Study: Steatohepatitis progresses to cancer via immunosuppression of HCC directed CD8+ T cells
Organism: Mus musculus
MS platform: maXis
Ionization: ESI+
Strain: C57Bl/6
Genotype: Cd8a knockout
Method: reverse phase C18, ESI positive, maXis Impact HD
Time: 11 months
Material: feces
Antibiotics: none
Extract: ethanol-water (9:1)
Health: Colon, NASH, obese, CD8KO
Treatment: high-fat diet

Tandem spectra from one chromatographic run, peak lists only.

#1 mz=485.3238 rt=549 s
strong (>30%): 485.3244
medium (5-30%): 87.0507 95.0887 97.1016 163.1467 197.0800 223.1689 247.1727 262.1573 283.1738 338.3499 339.2896 387.3236 465.3532 467.3184 482.4112 483.3404 483.4102

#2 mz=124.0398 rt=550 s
strong (>30%): 124.0402
weak (<5%): 115.9639

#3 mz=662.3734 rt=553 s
strong (>30%): 126.0243 197.0814 237.1132 662.3701
medium (5-30%): 137.1359 146.1037 147.0813 151.0757 198.0858 263.1278 317.0634 317.1791 557.4201 659.4056 659.4636 659.5167 660.4788 660.5247

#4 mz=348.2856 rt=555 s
strong (>30%): 348.2867
medium (5-30%): 81.0727 99.0833 109.0958 131.0847 151.0967 187.1546 217.0775 328.6880
weak (<5%): 86.1048 91.0575 156.1787 174.9899 207.1487 223.1660 281.0515 284.2076 326.7469

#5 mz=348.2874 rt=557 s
strong (>30%): 348.2862
medium (5-30%): 83.0862 97.0633 129.0706 133.0729 149.1047 151.0905 209.0172 242.1974 244.1790 247.2072 264.2693 283.1889 305.2452 327.1831 329.2225
weak (<5%): 217.0161 307.1521

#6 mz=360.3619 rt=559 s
strong (>30%): 360.3610
medium (5-30%): 91.0565 268.3030 335.1855 341.3031
weak (<5%): 95.0913 96.0925 156.0859 157.1279 170.1281 254.2861 267.2666 269.2926 269.3155 295.2175 317.1852 337.2005 358.2878

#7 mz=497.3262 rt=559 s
strong (>30%): 98.9862 155.0112 173.0235 229.0473 497.3225
medium (5-30%): 83.0897 109.0647 131.0877 156.0143 167.1086 230.0559 289.2158 325.3154 375.2002 459.3759 477.4088 478.3938 495.3124

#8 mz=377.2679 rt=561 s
strong (>30%): 377.2640
medium (5-30%): 93.0715 107.0835 120.0887 123.0455 128.0652 157.0550 228.0840 233.1447 251.2018 275.2093 301.1818 307.1969 336.3541 339.2668 347.0377 361.3087 375.3071

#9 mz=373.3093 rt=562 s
strong (>30%): 95.0872 97.0680 109.1017 133.1022 135.1106 145.1035 149.0176 161.1353 163.1467 175.1419 181.1259 191.1815 223.1677 309.1020 355.2889 356.2531 371.2820 371.3614

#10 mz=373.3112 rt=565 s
strong (>30%): 97.1008 121.1056 135.1182 147.1177 192.1100 223.1625 244.0826 333.1956 337.2742 355.2668 357.2716 371.2228 373.3075
medium (5-30%): 106.0707 262.1624 331.0602 333.1556 371.2461

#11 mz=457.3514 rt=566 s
strong (>30%): 457.3501
medium (5-30%): 454.3851 455.4124
weak (<5%): 106.0663 129.0410 153.0917 165.0919 186.9218 189.0924 204.1084 249.1775 331.1987 407.7150 421.2949 442.3297 443.3997 455.2778 455.3073

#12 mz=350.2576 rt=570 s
strong (>30%): 350.2551
medium (5-30%): 81.0829 112.0289 121.0347 131.0020 223.0440 231.1429 239.2331 313.1962 313.2792 331.2173 332.2254 333.1858 348.2685 348.3477
weak (<5%): 149.0087 314.2766 343.7742

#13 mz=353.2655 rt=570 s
strong (>30%): 353.2682
medium (5-30%): 97.0669 129.0714 184.0693 335.3000 351.2032 351.2631 351.7257
weak (<5%): 112.0343 123.0959 123.9271 133.0999 178.1645 234.9261 315.2381 331.1797 331.2127 350.7630

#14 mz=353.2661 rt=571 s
strong (>30%): 353.2658
medium (5-30%): 113.0314 137.0913 163.1477 184.0745 192.1789 227.0491 263.2423 266.2719 313.2051 314.2219 318.2522 322.2444 331.2214 335.2906 339.6858 343.2937 351.2661

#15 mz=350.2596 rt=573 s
strong (>30%): 350.2577
medium (5-30%): 81.0672 112.0304 121.0345 131.0011 133.0775 207.2111 223.0550 231.1399 232.1510 288.2004 295.0706 298.7413 313.2675 331.2088 335.2970 343.2945 348.2561

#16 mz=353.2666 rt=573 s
strong (>30%): 353.2668
medium (5-30%): 129.0931 135.1182 141.1150 155.0824 175.0378 184.0743 195.0751 211.1677 264.2704 282.8925 311.1522 312.3104 331.3134 335.2500 335.2894 351.1509 351.1778

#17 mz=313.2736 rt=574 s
strong (>30%): 313.2722
medium (5-30%): 85.1001 95.0875 97.0999 123.1237 129.0476 135.1184 143.1036 185.0377 216.1128 221.1562 233.2332 258.2579 271.1037 271.1754 277.1835 281.1741 311.6856

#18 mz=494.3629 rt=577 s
strong (>30%): 322.3440 494.3584
medium (5-30%): 155.0110 229.0515 279.2318 323.3484 340.3627 420.3142 453.3276 475.3776 476.3459 476.3839 491.3694
weak (<5%): 147.1231 173.0225 243.1757 455.3535 492.3728

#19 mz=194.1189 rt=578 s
strong (>30%): 135.0456 194.1167
medium (5-30%): 97.1049 107.0742 147.1186 149.0129 167.0668

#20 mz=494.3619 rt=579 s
strong (>30%): 322.3451 494.3597
medium (5-30%): 123.1212 131.0878 155.0108 197.1342 219.1445 229.0512 323.3451 340.3555 457.3453 459.3741 473.3616 475.3806 476.3560 491.3619 492.3233 492.3619

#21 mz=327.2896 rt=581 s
strong (>30%): 81.0705 83.0894 95.0893 109.1004 111.1178 121.1001 149.1313 159.1180 167.0209 175.1473 187.1509 245.2304 259.1567 263.2397 281.2473 307.2628 309.2755 327.2867

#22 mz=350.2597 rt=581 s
strong (>30%): 313.2003 331.2159 350.2618
medium (5-30%): 81.0733 137.0958 153.1629 184.0719 196.1408 212.1315 239.2393 259.1338 264.2635 295.1902 308.7208 313.2743 327.1021 331.2856 335.2184

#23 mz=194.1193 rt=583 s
strong (>30%): 95.0877 135.0422 136.0512 183.1487 185.0824

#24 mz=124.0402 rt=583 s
strong (>30%): 124.0399
medium (5-30%): 91.0441

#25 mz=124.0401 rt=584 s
strong (>30%): 124.0399 124.0863
medium (5-30%): 123.0570 123.0923 123.1186

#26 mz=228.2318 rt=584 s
strong (>30%): 228.2300
medium (5-30%): 83.0883 85.1019 95.0859 118.9993 131.0857 164.9870 181.1364 184.9958 186.9831 196.1259 213.0813
weak (<5%): 186.0240

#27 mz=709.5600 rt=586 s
strong (>30%): 353.2679 379.2831
medium (5-30%): 349.2737 353.2161 354.2692 380.2843 381.2924 706.4940 707.5026
weak (<5%): 184.0752 313.2024 350.2658 363.2618 376.2758 706.4062 707.3989

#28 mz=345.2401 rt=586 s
strong (>30%): 345.2390
medium (5-30%): 75.0464 93.0542 164.1279 313.2710 343.1874
weak (<5%): 94.0613 163.1092 227.2067 246.9399 265.2686 267.1765 294.1748 327.3290 333.1789 338.2053 343.1170 343.3226

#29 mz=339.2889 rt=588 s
strong (>30%): 339.2878
medium (5-30%): 86.1063 95.0851 135.1197 171.1418 205.1135 235.1373 236.1969 243.1377 259.1932 265.1437 284.2635 307.0991 313.0942 321.2476 322.2690 331.2180 337.1171

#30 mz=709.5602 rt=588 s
strong (>30%): 353.2653 379.2814 380.2868
medium (5-30%): 184.0762 354.2690
weak (<5%): 133.0997 277.2188 305.2451 355.2705 363.7657 381.2927 706.4434 706.5009 707.3774 707.4590

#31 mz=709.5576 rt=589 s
strong (>30%): 353.2650 379.2827
medium (5-30%): 184.0738 354.2709 380.2879 706.4349 707.4302 707.4855
weak (<5%): 140.0680 186.0815 189.1180 355.2717 427.2361 615.4332 695.4120 705.5209 706.4869 706.5742

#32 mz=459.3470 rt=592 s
strong (>30%): 165.0912 441.3346 459.3460
medium (5-30%): 149.0985 162.0210 166.0950 177.0914 191.1099 203.1075 205.1221 219.1376 413.3407 442.3362 456.3984 457.3467
weak (<5%): 86.0983 109.1024 231.1419

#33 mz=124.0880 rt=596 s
strong (>30%): 124.0878
weak (<5%): 78.0340 115.9623

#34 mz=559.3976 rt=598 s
strong (>30%): 557.3795 559.3953
medium (5-30%): 540.3724 541.3851 556.3686 557.4644
weak (<5%): 125.1307 149.0971 235.1133 262.1531 265.2142 456.3213 465.3721 521.3219 543.4099 556.3193 556.4118 557.2759

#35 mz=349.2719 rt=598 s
strong (>30%): 349.2722
medium (5-30%): 83.0881 91.0535 121.0691 151.1546 171.0153 249.1942 251.2554 264.2726 276.2415 287.2322 305.2388 307.9371 317.6795 343.2957 344.3501 346.2345 347.2528

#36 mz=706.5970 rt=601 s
strong (>30%): 184.0740 350.3038 379.2811 703.5760
medium (5-30%): 125.0009 185.0758 349.2748 351.3065 380.2810 704.4475 704.5773
weak (<5%): 86.0986 703.4180 703.4624 703.5066

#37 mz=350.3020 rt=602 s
strong (>30%): 350.3025
weak (<5%): 105.0725 149.0957 165.0914 175.1490 184.0822 186.1195 207.1319 229.2477 261.0789 264.2733 265.1943 277.1747 281.1037 307.1718 334.2938 348.2523 348.3158

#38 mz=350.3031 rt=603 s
strong (>30%): 350.3002
medium (5-30%): 305.2973 348.2505
weak (<5%): 86.0982 115.0364 163.0742 165.1303 176.0827 193.1958 225.1290 263.1416 293.1782 309.0538 315.1888 321.1942 343.2903 343.7917 347.3790

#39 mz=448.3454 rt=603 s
strong (>30%): 136.0765 182.0810 183.0433 448.3464
medium (5-30%): 97.1032 109.1006 123.0483 123.1151 135.1158 155.0116 165.0551 183.0850 259.1733 411.3324 429.3348 430.3272 433.3700 446.2686

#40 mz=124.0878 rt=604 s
strong (>30%): 124.0386 124.0891
medium (5-30%): 123.0905 123.9698 124.1161
weak (<5%): 123.0606

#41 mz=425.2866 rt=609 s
strong (>30%): 425.2877
medium (5-30%): 165.0909
weak (<5%): 83.0899 111.1232 149.0959 155.0140 163.1151 166.0961 175.0737 189.0936 189.1309 191.1083 204.1134 205.1223 231.1382 289.2190 331.2637 371.2953

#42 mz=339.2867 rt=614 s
strong (>30%): 339.2871
medium (5-30%): 123.0423 136.0849 167.0296 179.1155 189.1678 223.1999 244.2180 249.0872 277.2106 284.1925 297.2129 319.2094 321.3144 325.2751 337.2032 337.2736
weak (<5%): 337.7040

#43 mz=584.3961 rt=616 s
strong (>30%): 584.3958
medium (5-30%): 126.0252 151.1198 171.1194 208.1791 226.1076 281.2010 302.1733 415.3702 415.8131 543.9254 564.4508 566.3894 567.3834 581.3788 582.3824 582.3997 582.4667

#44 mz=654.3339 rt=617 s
strong (>30%): 581.2428 637.3066 638.3099
medium (5-30%): 147.1180 337.0233 393.0819 525.1799 582.2476
weak (<5%): 227.0457 337.2719 338.0228 355.0278 583.2452 637.2208 639.3137 640.3008 651.4276 654.3414

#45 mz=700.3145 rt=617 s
strong (>30%): 659.2887 660.2903
medium (5-30%): 184.0735 661.2951
weak (<5%): 581.2466 637.3032 638.3115 677.2957

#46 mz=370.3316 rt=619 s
strong (>30%): 86.0990 132.1035 370.3298
medium (5-30%): 96.0972 123.1192 324.3376 325.3197
weak (<5%): 85.1027 109.1020 111.1201 115.0565 133.1002 150.1366 151.1433 310.1741 326.2851 351.3060 363.1697

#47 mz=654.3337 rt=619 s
strong (>30%): 581.2422 637.3060 638.3089
medium (5-30%): 337.0227 339.2870 393.0843 525.1787 582.2428 639.3021
weak (<5%): 147.1193 260.9947 469.1187 526.1830 583.2466 650.9244 651.4349 652.4641 654.3337

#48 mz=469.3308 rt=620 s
strong (>30%): 187.0376 469.3301
medium (5-30%): 147.0575 183.0420 188.0698 201.0527 205.0936 245.1570 341.3068 342.3130 449.3737 467.3075
weak (<5%): 140.0740 188.0391 219.1751 237.1232 275.2296 450.3516

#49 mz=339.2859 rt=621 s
strong (>30%): 337.2705 339.2882
weak (<5%): 97.1035 119.0972 131.0867 133.0963 135.0738 165.0888 218.1437 233.2333 267.1617 279.1869 318.1830 321.3164 322.3199 331.2170 336.7521 337.1796

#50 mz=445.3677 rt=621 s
strong (>30%): 165.0919 427.3564 445.3664
medium (5-30%): 83.0883 149.0961 163.1124 166.0940 177.0944 191.1067 205.1227 219.1384 233.1540 428.3577 443.2579 443.3144
weak (<5%): 231.1369 387.3406 399.3322

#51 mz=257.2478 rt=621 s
strong (>30%): 257.2468
medium (5-30%): 85.1049 107.0895 111.1038 139.1522 160.1428 192.1821 199.1194 205.1736 212.1060
weak (<5%): 81.0665 83.0878 97.0640 131.0057 153.1266 178.1675 181.1525 240.0850

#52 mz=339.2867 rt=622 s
strong (>30%): 337.2703 339.2867
medium (5-30%): 331.2154
weak (<5%): 81.0735 94.0938 95.9183 109.1029 125.0945 140.9807 161.1329 163.1466 168.0707 216.1421 289.6888 305.7442 314.0862 315.1985 327.2538

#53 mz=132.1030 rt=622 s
strong (>30%): 86.0980 132.1030
medium (5-30%): 87.0996
weak (<5%): 76.0314 99.0094 113.9629 114.0910

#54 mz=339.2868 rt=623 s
strong (>30%): 337.2702 339.2859
medium (5-30%): 337.2159
weak (<5%): 85.1003 86.0707 95.0863 132.1088 153.0942 186.0665 187.1483 194.1982 263.2360 275.2604 280.1786 291.2639 315.2057 325.2807 331.2104

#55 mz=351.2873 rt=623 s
strong (>30%): 351.2871
weak (<5%): 94.0777 97.0979 123.1152 149.1310 152.0677 153.0358 167.1432 171.1092 184.0737 218.0872 221.1857 230.1406 239.1756 241.1861 331.2711 349.1537 349.2696

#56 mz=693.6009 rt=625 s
strong (>30%): 351.2872 365.3015
medium (5-30%): 352.2898 366.3052 691.5029
weak (<5%): 363.2900 367.3092 690.4266 690.4981 691.4191 691.4564

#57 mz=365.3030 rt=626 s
strong (>30%): 365.3022
medium (5-30%): 363.2873
weak (<5%): 142.9822 152.1507 167.0359 169.0073 189.1258 191.1821 209.0445 213.0050 263.0829 263.2545 287.1465 335.2561 339.2178 351.7738 355.2692 363.3398

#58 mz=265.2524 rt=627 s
strong (>30%): 81.0725 121.1063 247.2392 265.2517
medium (5-30%): 82.0768 97.1034 123.0420 135.1210 136.1252 141.1331 144.1373 150.1371 177.1603 191.1720 194.9528 202.1217 222.1581 248.2487

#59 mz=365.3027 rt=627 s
strong (>30%): 363.2871 365.3016
weak (<5%): 144.8519 162.1338 176.1137 189.0031 191.0009 195.1387 217.0486 237.0984 243.2089 265.2534 320.2241 320.2557 346.2167 347.2961 362.3126 363.2326

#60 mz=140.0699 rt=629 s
strong (>30%): 140.0686
medium (5-30%): 99.0880 115.9664 116.9716

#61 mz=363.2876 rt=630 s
strong (>30%): 363.2896
medium (5-30%): 361.2706
weak (<5%): 120.0814 191.1468 206.9844 215.9603 220.8374 247.2420 248.8693 253.0618 269.2842 284.2609 287.8680 301.6739 327.2799 331.2415 334.9933 339.2260

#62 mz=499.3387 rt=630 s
strong (>30%): 481.3284 499.3405
medium (5-30%): 482.3275 483.3412 497.3281 497.3606
weak (<5%): 106.0641 147.1192 203.0742 219.0620 399.3225 439.3593 443.3819 461.3963 479.3998 496.3202 496.3944 497.4507

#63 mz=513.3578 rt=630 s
strong (>30%): 513.3560
medium (5-30%): 290.1866 510.4280 511.3361 511.3723
weak (<5%): 86.0992 95.0886 142.0263 189.1183 213.1316 217.0914 219.1337 260.1459 327.2699 476.3889 502.9951 510.3184 510.3843

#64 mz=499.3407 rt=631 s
strong (>30%): 481.3311 499.3391
medium (5-30%): 482.3288 483.3348 497.3243 497.3592
weak (<5%): 169.1041 219.0628 301.2191 317.9961 319.2676 320.2652 457.3610 484.3161 485.3556 496.3772 496.4444 496.8356

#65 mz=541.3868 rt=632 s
strong (>30%): 539.3719 541.3861
medium (5-30%): 142.0257 223.0643 282.2800 285.0100 316.2029 538.2863 538.3649
weak (<5%): 116.0705 163.0756 189.1287 263.1602 265.2523 356.0740 372.0951 373.1065 538.3217

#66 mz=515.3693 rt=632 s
strong (>30%): 513.3557 515.3717
medium (5-30%): 497.3715
weak (<5%): 131.0877 163.1488 219.1014 225.1306 247.1637 290.1812 318.2160 395.2276 495.3423 495.3938 497.3334 499.3834 507.8565 512.4048 512.4387

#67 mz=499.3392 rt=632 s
strong (>30%): 481.3347 499.3396
medium (5-30%): 219.1776 482.3330 483.3446 496.3440 496.8347 497.3562
weak (<5%): 158.1127 188.9454 197.0833 201.1707 203.0622 218.0922 263.2087 402.3127 457.3587 461.3863

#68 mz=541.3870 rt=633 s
strong (>30%): 541.3876
medium (5-30%): 356.0711 373.1023 539.3716
weak (<5%): 142.0239 191.1774 224.0662 226.0434 282.2825 318.2144 355.0730 371.1196 372.0984 523.3728 525.3801 527.4118 538.3255 538.4163

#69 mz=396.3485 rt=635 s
strong (>30%): 86.0990 132.1029 396.3452
medium (5-30%): 350.3402
weak (<5%): 87.0278 133.1048 201.1516 257.1928 265.2467 328.2346 338.1997 353.2852 374.7472 376.3263 378.3334 379.3088 394.2448 394.3060

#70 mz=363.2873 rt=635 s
strong (>30%): 363.2859
weak (<5%): 92.0534 114.9833 151.0956 181.0670 195.1293 204.0258 205.0833 207.1793 235.0971 247.2435 258.1068 265.2418 298.2857 318.3013 339.2101 340.2408 361.2434

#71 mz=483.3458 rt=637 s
strong (>30%): 483.3441
medium (5-30%): 481.3583
weak (<5%): 129.1095 178.1691 203.0633 279.2341 303.1699 305.1970 341.2945 347.3242 374.2084 426.2069 446.3571 462.3674 465.3722 480.3633 481.2328 481.2833

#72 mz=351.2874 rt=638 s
strong (>30%): 349.2719 351.2852
weak (<5%): 91.0566 97.0692 141.0609 142.0909 159.1222 161.1337 207.1073 207.1750 273.2539 288.8924 290.2415 313.1869 349.2166

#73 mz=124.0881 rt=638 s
strong (>30%): 124.0882
weak (<5%): 80.0505

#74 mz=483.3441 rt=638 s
strong (>30%): 483.3468
medium (5-30%): 481.3594
weak (<5%): 99.0458 173.1318 183.0472 192.0561 203.0617 205.1587 215.1077 305.2564 391.3359 413.2276 421.2838 440.3953 464.4012 467.3856 480.3696 481.3159
